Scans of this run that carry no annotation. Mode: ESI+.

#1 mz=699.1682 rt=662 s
438.2966 / 100, 409.2726 / 85, 467.3162 / 81, 496.3387 / 77, 447.3017 / 73, 380.2523 / 65, 117.0929 / 64, 389.2576 / 62, 505.3456 / 46, 563.3889 / 45, 525.3590 / 45, 679.4705 / 43, 621.4316 / 43, 175.1354 / 41, 496.8450 / 38, 186.1272 / 35, 409.7747 / 32, 351.2312 / 30

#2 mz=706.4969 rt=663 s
706.4964 / 100, 467.3184 / 3, 438.2958 / 3, 496.3391 / 3, 447.3015 / 3, 409.2767 / 2, 679.4733 / 2, 621.4299 / 2, 389.2590 / 2, 525.3601 / 2, 380.2539 / 2, 505.3447 / 2, 563.3862 / 2, 117.0927 / 2, 467.8181 / 2, 554.3829 / 2, 525.8615 / 1, 438.7972 / 1

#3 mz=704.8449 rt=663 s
467.3171 / 100, 409.2747 / 95, 438.2958 / 92, 447.3018 / 87, 496.3379 / 80, 679.4754 / 77, 621.4301 / 74, 389.2589 / 71, 563.3893 / 65, 380.2544 / 65, 525.3608 / 57, 505.3459 / 57, 117.0931 / 52, 496.8407 / 49, 438.7989 / 49, 467.8201 / 48, 554.3833 / 40, 175.1358 / 38

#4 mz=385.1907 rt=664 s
255.1253 / 100, 123.0435 / 95, 183.0659 / 60, 181.0877 / 35, 137.0596 / 29, 121.0646 / 29, 195.1011 / 27, 197.0820 / 26, 237.1158 / 23, 193.0887 / 21, 385.1926 / 21, 165.0545 / 19, 383.1749 / 19, 223.0993 / 17, 179.1081 / 16, 256.1296 / 16, 383.2114 / 15, 179.0696 / 15

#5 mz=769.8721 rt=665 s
769.8724 / 100, 123.0444 / 2, 475.3147 / 2, 504.3323 / 2, 137.0596 / 2, 380.2550 / 2, 446.2940 / 2, 223.0989 / 2, 237.1159 / 2, 496.3415 / 2, 562.3791 / 1, 175.1385 / 1, 117.0936 / 1, 181.0878 / 1, 679.4760 / 1, 405.2556 / 1, 211.0976 / 1, 389.2579 / 1

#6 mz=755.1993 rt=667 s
755.1987 / 100, 706.5003 / 5, 706.1649 / 3, 706.8331 / 3, 123.0451 / 3, 453.3035 / 3, 209.0827 / 2, 707.1666 / 2, 380.2538 / 2, 137.0603 / 2, 438.2993 / 2, 482.3232 / 2, 237.1159 / 2, 389.2603 / 2, 197.0822 / 2, 679.4725 / 2, 505.3435 / 1, 211.0974 / 1

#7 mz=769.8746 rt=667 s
769.8734 / 100, 123.0446 / 3, 137.0613 / 2, 197.0821 / 2, 255.1257 / 2, 181.0868 / 2, 388.2505 / 2, 237.1149 / 2, 409.2734 / 2, 193.0874 / 2, 195.1041 / 2, 211.1006 / 1, 447.2975 / 1, 446.2970 / 1, 295.1593 / 1, 753.5115 / 1, 737.5236 / 1, 504.3390 / 1

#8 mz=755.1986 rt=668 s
755.1985 / 100, 706.5001 / 3, 706.1637 / 2, 438.2987 / 2, 181.0883 / 2, 424.2817 / 2, 706.8342 / 2, 123.0434 / 2, 409.2732 / 2, 511.3446 / 2, 197.0836 / 1, 137.0607 / 1, 467.3187 / 1, 195.1023 / 1, 211.1008 / 1, 175.1371 / 1, 255.1271 / 1, 223.0994 / 1

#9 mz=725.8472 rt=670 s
725.8472 / 100, 685.4543 / 13, 123.0444 / 6, 686.4568 / 5, 467.3192 / 4, 197.0847 / 3, 706.1646 / 3, 706.5026 / 3, 496.3412 / 3, 447.3052 / 3, 722.2466 / 3, 438.2993 / 3, 409.2808 / 3, 351.2297 / 3, 195.1051 / 3, 117.0937 / 2, 137.0617 / 2, 380.2530 / 2

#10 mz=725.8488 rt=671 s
725.8489 / 100, 685.4533 / 7, 496.3439 / 3, 686.4598 / 3, 467.3184 / 3, 380.2552 / 3, 438.2992 / 3, 447.3059 / 2, 679.4766 / 2, 123.0449 / 2, 409.2771 / 2, 389.2592 / 2, 193.0887 / 2, 563.3921 / 2, 525.3649 / 2, 554.3882 / 2, 175.1367 / 2, 329.1664 / 2

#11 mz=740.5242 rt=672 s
740.5250 / 100, 137.0603 / 4, 123.0445 / 3, 197.0847 / 3, 181.0873 / 3, 255.1256 / 3, 431.2910 / 3, 195.1042 / 2, 737.5212 / 2, 237.1159 / 2, 385.1938 / 2, 329.1650 / 2, 209.0851 / 2, 402.2704 / 2, 489.3398 / 2, 179.1173 / 2, 467.3217 / 2, 211.0991 / 2

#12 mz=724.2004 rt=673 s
685.4532 / 100, 467.3202 / 94, 496.3430 / 90, 438.2983 / 88, 447.3064 / 71, 409.2771 / 69, 525.3662 / 66, 380.2566 / 62, 438.8044 / 59, 389.2589 / 57, 621.4354 / 57, 563.3915 / 54, 505.3465 / 51, 679.4808 / 48, 117.0938 / 46, 467.8239 / 45, 351.2328 / 42, 123.0447 / 40

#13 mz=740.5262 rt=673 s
740.5264 / 100, 123.0449 / 4, 467.3207 / 3, 181.0877 / 3, 329.1660 / 2, 402.2733 / 2, 137.0611 / 2, 209.0828 / 2, 438.3008 / 2, 373.2428 / 2, 380.2552 / 2, 237.1162 / 1, 489.3336 / 1, 491.3333 / 1, 195.1027 / 1, 433.2890 / 1, 496.3405 / 1, 197.0821 / 1

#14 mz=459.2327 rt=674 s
123.0446 / 100, 255.1259 / 86, 137.0613 / 64, 197.0839 / 62, 181.0876 / 58, 269.1424 / 41, 183.0689 / 41, 193.0881 / 33, 237.1160 / 32, 457.3581 / 29, 165.0571 / 28, 457.2531 / 23, 253.1121 / 23, 251.1332 / 23, 211.0976 / 23, 179.0716 / 23, 329.1668 / 22, 209.0826 / 22

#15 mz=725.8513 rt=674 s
725.8515 / 100, 409.2793 / 3, 438.3020 / 3, 467.3208 / 3, 496.3439 / 3, 380.2574 / 3, 447.3041 / 2, 389.2626 / 2, 505.3495 / 2, 438.8036 / 2, 679.4822 / 2, 525.3663 / 2, 621.4381 / 2, 117.0945 / 2, 685.4549 / 2, 467.8230 / 2, 563.3942 / 2, 496.8459 / 1

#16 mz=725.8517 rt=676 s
725.8516 / 100, 496.3449 / 3, 438.3000 / 3, 467.3236 / 3, 409.2799 / 3, 525.3663 / 3, 447.3066 / 2, 679.4820 / 2, 389.2631 / 2, 467.8241 / 2, 438.8019 / 2, 380.2569 / 2, 505.3503 / 2, 621.4372 / 2, 554.3879 / 2, 685.4573 / 1, 117.0942 / 1, 563.3939 / 1

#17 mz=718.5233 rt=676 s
467.3237 / 100, 438.2994 / 96, 496.3453 / 94, 409.2793 / 87, 447.3082 / 86, 389.2642 / 74, 380.2572 / 68, 117.0946 / 66, 525.3666 / 63, 438.8033 / 60, 505.3494 / 57, 679.4825 / 50, 175.1385 / 50, 186.1291 / 46, 554.3910 / 45, 467.8244 / 44, 351.2361 / 43, 313.2091 / 40

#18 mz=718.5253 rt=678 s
467.3238 / 100, 438.2995 / 96, 409.2792 / 86, 496.3449 / 83, 447.3081 / 82, 389.2643 / 73, 380.2565 / 69, 505.3510 / 66, 117.0947 / 66, 525.3679 / 60, 563.3940 / 57, 621.4413 / 56, 438.8055 / 55, 496.8455 / 52, 679.4807 / 50, 409.7798 / 46, 175.1382 / 44, 554.3907 / 42

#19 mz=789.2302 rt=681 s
789.2292 / 100, 197.0818 / 3, 181.0906 / 2, 209.0848 / 2, 193.0916 / 2, 123.0460 / 2, 475.3166 / 2, 195.1054 / 2, 329.1663 / 2, 533.3623 / 2, 525.3716 / 2, 385.2003 / 2, 237.1171 / 2, 399.2105 / 2, 562.3837 / 2, 725.8528 / 2, 117.0929 / 2, 253.1117 / 2

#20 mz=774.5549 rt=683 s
774.5550 / 100, 725.8538 / 6, 726.1880 / 5, 123.0459 / 4, 197.0868 / 3, 255.1273 / 2, 209.0836 / 2, 137.0608 / 2, 725.5159 / 2, 237.1195 / 2, 181.0887 / 2, 424.2843 / 2, 117.0950 / 2, 511.3511 / 2, 221.1233 / 2, 431.2896 / 2, 211.1027 / 2, 726.5229 / 2

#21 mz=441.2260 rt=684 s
123.0456 / 100, 181.0903 / 62, 255.1300 / 51, 237.1175 / 47, 197.0837 / 43, 235.1409 / 38, 209.0858 / 38, 179.0732 / 36, 183.0684 / 34, 193.0902 / 33, 177.0953 / 33, 165.0581 / 31, 283.1260 / 31, 251.1338 / 30, 239.0976 / 27, 439.2448 / 27, 137.0622 / 26, 195.1052 / 24

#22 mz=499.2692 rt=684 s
123.0459 / 100, 181.0898 / 54, 237.1183 / 53, 255.1303 / 49, 197.0851 / 46, 209.0859 / 39, 195.1048 / 37, 137.0618 / 36, 179.0753 / 34, 221.1223 / 33, 497.2823 / 28, 223.1010 / 28, 295.1611 / 28, 193.0891 / 27, 235.1387 / 27, 183.0690 / 27, 251.1344 / 26, 179.1102 / 24

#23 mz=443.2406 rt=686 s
123.0458 / 100, 255.1283 / 80, 181.0891 / 54, 237.1179 / 50, 197.0860 / 45, 223.1012 / 44, 443.2392 / 39, 235.1388 / 37, 177.0942 / 36, 137.0615 / 34, 183.0696 / 33, 251.1349 / 30, 209.0852 / 30, 237.1534 / 29, 253.1146 / 27, 195.1062 / 26, 193.0903 / 25, 179.1091 / 23

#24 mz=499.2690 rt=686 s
123.0461 / 100, 181.0891 / 87, 237.1189 / 45, 197.0856 / 43, 137.0614 / 41, 209.0865 / 41, 235.1386 / 40, 255.1290 / 35, 195.1075 / 33, 223.1006 / 28, 499.2691 / 25, 121.0669 / 23, 497.2915 / 23, 193.0897 / 22, 293.1832 / 22, 183.0684 / 22, 179.0736 / 22, 253.1146 / 20

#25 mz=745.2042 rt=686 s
745.2045 / 100, 438.3019 / 5, 496.3481 / 4, 467.3246 / 3, 123.0453 / 3, 137.0620 / 3, 409.2822 / 3, 329.1687 / 3, 525.3696 / 3, 380.2606 / 2, 447.3074 / 2, 737.5331 / 2, 467.8288 / 2, 251.1357 / 2, 496.8510 / 2, 389.2631 / 2, 725.5126 / 2, 209.0848 / 2

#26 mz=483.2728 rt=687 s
123.0454 / 100, 181.0888 / 75, 137.0616 / 60, 237.1189 / 58, 251.1362 / 44, 223.1036 / 43, 235.1387 / 40, 197.0859 / 39, 193.0893 / 37, 209.0849 / 37, 221.1218 / 36, 277.1525 / 36, 195.1056 / 35, 179.0749 / 29, 177.0935 / 28, 253.1126 / 28, 481.2894 / 28, 293.1459 / 27

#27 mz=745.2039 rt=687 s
745.2037 / 100, 438.3046 / 4, 467.3237 / 3, 447.3076 / 3, 737.5286 / 3, 137.0620 / 2, 123.0456 / 2, 679.4799 / 2, 496.3491 / 2, 409.2831 / 2, 496.8505 / 2, 554.3904 / 2, 467.8291 / 2, 181.0892 / 2, 255.1310 / 2, 351.2358 / 2, 525.3694 / 2, 195.1058 / 2

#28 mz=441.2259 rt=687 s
123.0452 / 100, 209.0875 / 75, 237.1187 / 69, 255.1300 / 61, 193.0914 / 52, 181.0904 / 49, 197.0864 / 48, 223.1018 / 40, 235.1392 / 38, 183.0690 / 38, 311.1556 / 33, 195.1058 / 32, 177.0954 / 31, 251.1324 / 30, 137.0623 / 30, 253.1137 / 30, 439.2437 / 28, 165.0582 / 27

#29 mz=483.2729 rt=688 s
123.0456 / 100, 181.0898 / 60, 209.0869 / 49, 193.0896 / 42, 483.2737 / 37, 223.1008 / 36, 137.0627 / 35, 195.1070 / 35, 237.1179 / 32, 121.0673 / 31, 481.2574 / 31, 179.0727 / 30, 295.1628 / 28, 235.1405 / 27, 481.2938 / 26, 165.0589 / 23, 351.1899 / 23, 221.1227 / 23

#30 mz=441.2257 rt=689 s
123.0457 / 100, 237.1178 / 45, 193.0907 / 36, 197.0846 / 35, 181.0896 / 34, 235.1385 / 29, 177.0952 / 27, 137.0612 / 25, 255.1300 / 25, 195.1073 / 24, 209.0847 / 24, 223.1029 / 24, 179.0738 / 23, 439.2481 / 23, 183.0694 / 21, 251.1336 / 20, 121.0659 / 20, 179.1096 / 19

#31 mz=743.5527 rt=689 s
409.2813 / 100, 496.3454 / 89, 467.3257 / 88, 438.3022 / 78, 447.3091 / 67, 525.3716 / 66, 679.4869 / 61, 438.8047 / 58, 554.3928 / 55, 389.2666 / 54, 505.3553 / 54, 380.2584 / 53, 737.5267 / 53, 621.4421 / 47, 496.8505 / 45, 563.3951 / 44, 467.8254 / 39, 583.4147 / 35

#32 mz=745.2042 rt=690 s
745.2042 / 100, 438.3041 / 4, 467.3237 / 3, 496.3470 / 3, 409.2802 / 3, 447.3087 / 2, 737.5314 / 2, 525.3679 / 2, 380.2584 / 2, 679.4856 / 2, 389.2653 / 2, 505.3532 / 2, 467.8261 / 1, 621.4427 / 1, 554.3925 / 1, 117.0953 / 1, 496.8491 / 1, 583.4151 / 1

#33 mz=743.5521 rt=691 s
409.2825 / 100, 467.3244 / 90, 438.3031 / 89, 496.3483 / 89, 737.5278 / 83, 447.3105 / 71, 505.3533 / 67, 380.2612 / 61, 525.3684 / 60, 563.3958 / 59, 554.3920 / 57, 621.4399 / 56, 679.4807 / 53, 467.8223 / 51, 496.8482 / 50, 583.4139 / 47, 525.8712 / 47, 117.0946 / 46

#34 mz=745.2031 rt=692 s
745.2034 / 100, 496.3459 / 3, 438.3035 / 3, 467.3256 / 3, 409.2804 / 2, 525.3689 / 2, 447.3088 / 2, 737.5251 / 2, 380.2592 / 2, 679.4824 / 2, 389.2648 / 2, 438.8047 / 2, 467.8266 / 2, 554.3913 / 2, 496.8483 / 2, 621.4410 / 2, 117.0947 / 1, 563.3992 / 1

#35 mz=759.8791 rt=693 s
759.8773 / 100, 123.0460 / 8, 197.0847 / 5, 329.1703 / 4, 209.0846 / 4, 255.1295 / 4, 137.0617 / 3, 409.2822 / 3, 237.1191 / 3, 181.0887 / 3, 195.1051 / 3, 757.4045 / 3, 267.1307 / 3, 343.1854 / 3, 165.0571 / 3, 211.1035 / 3, 295.1604 / 2, 757.6774 / 2

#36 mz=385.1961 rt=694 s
255.1283 / 100, 183.0693 / 71, 123.0451 / 70, 181.0895 / 58, 121.0661 / 34, 179.0736 / 32, 197.0849 / 32, 137.0621 / 26, 195.1039 / 24, 237.1193 / 22, 165.0578 / 20, 253.1470 / 20, 383.2135 / 19, 223.1007 / 17, 221.1218 / 14, 385.1976 / 14, 138.0710 / 13, 179.1099 / 13

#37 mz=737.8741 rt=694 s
438.3025 / 100, 467.3239 / 95, 409.2809 / 77, 496.3470 / 73, 389.2635 / 71, 380.2574 / 71, 447.3089 / 70, 525.3680 / 56, 554.3884 / 55, 117.0951 / 53, 123.0453 / 48, 505.3524 / 47, 496.8454 / 40, 351.2378 / 40, 467.8271 / 40, 621.4368 / 38, 186.1297 / 37, 409.7821 / 37

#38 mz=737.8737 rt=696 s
467.3241 / 100, 438.3006 / 96, 496.3459 / 73, 409.2803 / 59, 447.3084 / 58, 389.2640 / 54, 380.2577 / 53, 525.3668 / 50, 505.3511 / 48, 679.4844 / 47, 467.8263 / 43, 175.1376 / 42, 197.0840 / 42, 554.3859 / 41, 563.3965 / 40, 123.0457 / 38, 117.0946 / 36, 233.1811 / 36

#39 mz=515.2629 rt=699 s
123.0450 / 100, 255.1283 / 65, 181.0875 / 65, 197.0841 / 63, 237.1158 / 37, 179.0715 / 35, 283.2731 / 33, 195.1054 / 32, 137.0610 / 30, 251.1315 / 30, 209.0835 / 29, 193.0889 / 28, 267.1278 / 27, 513.2768 / 25, 183.0664 / 25, 253.1119 / 25, 325.1690 / 25, 515.2587 / 24

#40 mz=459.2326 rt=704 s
123.0448 / 100, 255.1278 / 58, 197.0845 / 50, 181.0871 / 49, 137.0607 / 44, 165.0568 / 25, 183.0667 / 22, 211.0995 / 21, 269.1441 / 21, 179.0719 / 21, 457.3628 / 21, 251.1352 / 19, 329.1659 / 18, 459.2382 / 18, 253.1442 / 17, 195.1050 / 17, 237.1169 / 17, 121.0654 / 14

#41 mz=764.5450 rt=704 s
764.5455 / 100, 467.3224 / 3, 496.3446 / 3, 409.2803 / 2, 438.2961 / 2, 554.3904 / 2, 447.3050 / 2, 525.3635 / 2, 389.2583 / 2, 123.0455 / 2, 197.0826 / 2, 329.1688 / 2, 496.8446 / 2, 525.8719 / 2, 380.2546 / 2, 467.8224 / 2, 583.4076 / 2, 737.5206 / 2

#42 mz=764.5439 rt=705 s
764.5447 / 100, 438.2982 / 4, 525.3638 / 3, 467.3218 / 3, 409.2768 / 2, 496.3431 / 2, 438.8022 / 2, 554.3865 / 2, 467.8229 / 2, 123.0437 / 2, 737.5241 / 2, 447.3033 / 2, 389.2631 / 2, 197.0843 / 2, 175.1371 / 2, 380.2549 / 1, 505.3505 / 1, 255.1262 / 1

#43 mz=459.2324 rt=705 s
123.0446 / 100, 255.1268 / 77, 183.0666 / 49, 137.0610 / 47, 197.0834 / 40, 181.0876 / 40, 121.0639 / 28, 165.0555 / 25, 209.0823 / 24, 329.1680 / 23, 253.1093 / 23, 457.2521 / 23, 269.1438 / 20, 267.1281 / 18, 138.0699 / 18, 457.3526 / 18, 195.1044 / 17, 211.0968 / 16

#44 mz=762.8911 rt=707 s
438.2985 / 100, 496.3430 / 89, 409.2759 / 86, 467.3212 / 81, 737.5239 / 70, 525.3646 / 64, 554.3841 / 64, 380.2563 / 62, 447.3007 / 60, 467.8210 / 59, 389.2605 / 57, 583.4086 / 52, 563.3891 / 52, 496.8436 / 48, 679.4823 / 48, 505.3481 / 46, 525.8630 / 44, 438.8004 / 42

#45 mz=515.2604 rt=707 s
123.0450 / 100, 255.1269 / 55, 197.0829 / 54, 181.0869 / 50, 137.0603 / 49, 237.1163 / 39, 209.0844 / 32, 195.1032 / 29, 267.1285 / 28, 513.2809 / 28, 211.0991 / 27, 223.0997 / 27, 179.1100 / 26, 253.1119 / 26, 256.2708 / 25, 251.1320 / 24, 283.2672 / 22, 165.0556 / 22

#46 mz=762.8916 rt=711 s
467.3205 / 100, 438.2996 / 90, 525.3610 / 78, 409.2760 / 75, 496.3411 / 67, 380.2566 / 64, 389.2602 / 61, 447.3037 / 61, 679.4775 / 60, 737.5206 / 53, 554.3884 / 51, 583.4076 / 50, 525.8665 / 47, 467.8212 / 45, 621.4315 / 42, 505.3468 / 42, 117.0937 / 40, 409.7798 / 39

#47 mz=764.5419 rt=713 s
764.5416 / 100, 438.2963 / 3, 467.3194 / 3, 409.2755 / 3, 525.3613 / 3, 496.3414 / 2, 554.3825 / 2, 737.5167 / 2, 467.8210 / 2, 380.2538 / 2, 496.8457 / 2, 438.7986 / 2, 447.3049 / 2, 679.4737 / 2, 389.2599 / 1, 563.3910 / 1, 505.3475 / 1, 525.8627 / 1

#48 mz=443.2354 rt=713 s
123.0442 / 100, 255.1264 / 87, 197.0820 / 61, 181.0868 / 54, 237.1142 / 52, 223.0998 / 39, 195.1036 / 39, 237.1514 / 36, 311.1522 / 35, 251.1311 / 35, 253.1098 / 32, 137.0595 / 29, 443.2338 / 29, 209.0821 / 29, 179.0711 / 28, 235.1331 / 25, 193.0878 / 25, 121.0657 / 23

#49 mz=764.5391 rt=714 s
764.5395 / 100, 438.2959 / 3, 496.3413 / 3, 467.3170 / 3, 409.2732 / 3, 525.3597 / 2, 389.2589 / 2, 380.2552 / 2, 447.3017 / 2, 737.5157 / 2, 505.3433 / 2, 496.8421 / 1, 554.3806 / 1, 438.7985 / 1, 679.4737 / 1, 554.8822 / 1, 467.8180 / 1, 621.4333 / 1

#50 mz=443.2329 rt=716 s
123.0437 / 100, 181.0856 / 58, 255.1227 / 56, 197.0811 / 53, 443.2350 / 50, 183.0656 / 49, 137.0598 / 43, 237.1144 / 41, 209.0811 / 33, 295.1562 / 31, 193.0866 / 30, 251.1300 / 30, 237.1489 / 29, 223.0974 / 29, 441.2495 / 27, 195.1021 / 25, 441.2121 / 25, 177.0914 / 24

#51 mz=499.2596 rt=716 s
123.0435 / 100, 181.0860 / 68, 255.1246 / 54, 237.1116 / 54, 223.0983 / 39, 193.0858 / 38, 197.0803 / 38, 209.0810 / 36, 137.0583 / 35, 195.1008 / 33, 253.1071 / 30, 235.1351 / 29, 183.0668 / 28, 295.1569 / 27, 267.1228 / 26, 293.1367 / 22, 179.0697 / 22, 179.1089 / 20

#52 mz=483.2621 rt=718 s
123.0434 / 100, 181.0862 / 79, 209.0811 / 56, 237.1136 / 53, 193.0864 / 51, 235.1333 / 45, 223.0970 / 41, 221.1209 / 38, 195.0995 / 38, 483.2629 / 37, 137.0600 / 37, 255.1242 / 36, 481.2456 / 34, 351.1853 / 30, 177.0901 / 30, 197.0813 / 29, 293.1429 / 29, 295.1564 / 28

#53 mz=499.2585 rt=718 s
123.0431 / 100, 181.0857 / 78, 209.0811 / 53, 237.1128 / 53, 197.0825 / 45, 137.0588 / 42, 295.1585 / 42, 193.0849 / 41, 195.1018 / 41, 255.1235 / 41, 223.0987 / 35, 309.1733 / 29, 497.2387 / 28, 499.2646 / 28, 251.1299 / 27, 121.0640 / 27, 221.1170 / 25, 235.1330 / 23

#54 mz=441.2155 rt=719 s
123.0423 / 100, 181.0866 / 63, 255.1220 / 54, 193.0852 / 52, 237.1134 / 47, 209.0814 / 47, 197.0800 / 43, 177.0905 / 41, 251.1279 / 39, 195.1008 / 35, 439.2346 / 33, 223.0986 / 32, 183.0649 / 32, 137.0591 / 31, 253.1060 / 31, 235.1344 / 31, 121.0630 / 28, 165.0556 / 27

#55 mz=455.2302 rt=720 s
123.0434 / 100, 181.0858 / 74, 209.0794 / 63, 137.0600 / 58, 197.0802 / 45, 267.1250 / 45, 193.0856 / 44, 223.0972 / 39, 251.1280 / 35, 165.0545 / 30, 325.1692 / 30, 237.1118 / 28, 455.2290 / 27, 195.1021 / 26, 453.2114 / 25, 255.1220 / 25, 121.0639 / 25, 179.0692 / 24

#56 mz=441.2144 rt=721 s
123.0432 / 100, 181.0836 / 53, 237.1125 / 50, 255.1225 / 47, 193.0863 / 45, 137.0578 / 43, 177.0900 / 37, 209.0804 / 36, 251.1284 / 30, 223.0959 / 30, 439.2355 / 30, 121.0637 / 29, 183.0660 / 29, 195.1004 / 27, 197.0811 / 25, 441.2145 / 24, 295.1552 / 23, 207.1016 / 22

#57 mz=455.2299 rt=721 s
123.0427 / 100, 209.0808 / 70, 181.0849 / 49, 137.0592 / 43, 193.0851 / 40, 267.1227 / 38, 197.0804 / 37, 195.1006 / 31, 237.1136 / 31, 121.0634 / 29, 251.1284 / 25, 255.1228 / 23, 253.1456 / 23, 325.1671 / 23, 207.1013 / 21, 223.0968 / 20, 455.2291 / 20, 183.0634 / 19

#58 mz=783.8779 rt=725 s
783.8775 / 100, 496.3313 / 2, 438.2920 / 2, 467.3120 / 2, 137.0568 / 2, 409.2695 / 2, 255.1218 / 2, 438.7916 / 2, 123.0421 / 1, 554.3759 / 1, 447.2978 / 1, 380.2526 / 1, 781.4306 / 1, 209.0787 / 1, 554.8771 / 1, 583.8982 / 1, 467.8068 / 1, 117.0921 / 1

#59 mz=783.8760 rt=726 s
783.8760 / 100, 438.2900 / 3, 467.3092 / 2, 409.2672 / 2, 525.3514 / 2, 197.0800 / 2, 137.0579 / 2, 123.0429 / 2, 496.3315 / 2, 447.2926 / 2, 781.7449 / 1, 679.4673 / 1, 467.8148 / 1, 525.8529 / 1, 496.8333 / 1, 237.1095 / 1, 211.0954 / 1, 380.2461 / 1

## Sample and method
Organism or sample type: Mus musculus
Instrument: maXis
Preparation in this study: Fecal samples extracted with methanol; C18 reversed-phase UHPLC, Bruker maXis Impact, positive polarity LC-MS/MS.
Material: feces
Method: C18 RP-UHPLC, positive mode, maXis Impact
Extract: methanol
Title: SEED Mouse Fecal
Keywords: mouse, fecal, SEED
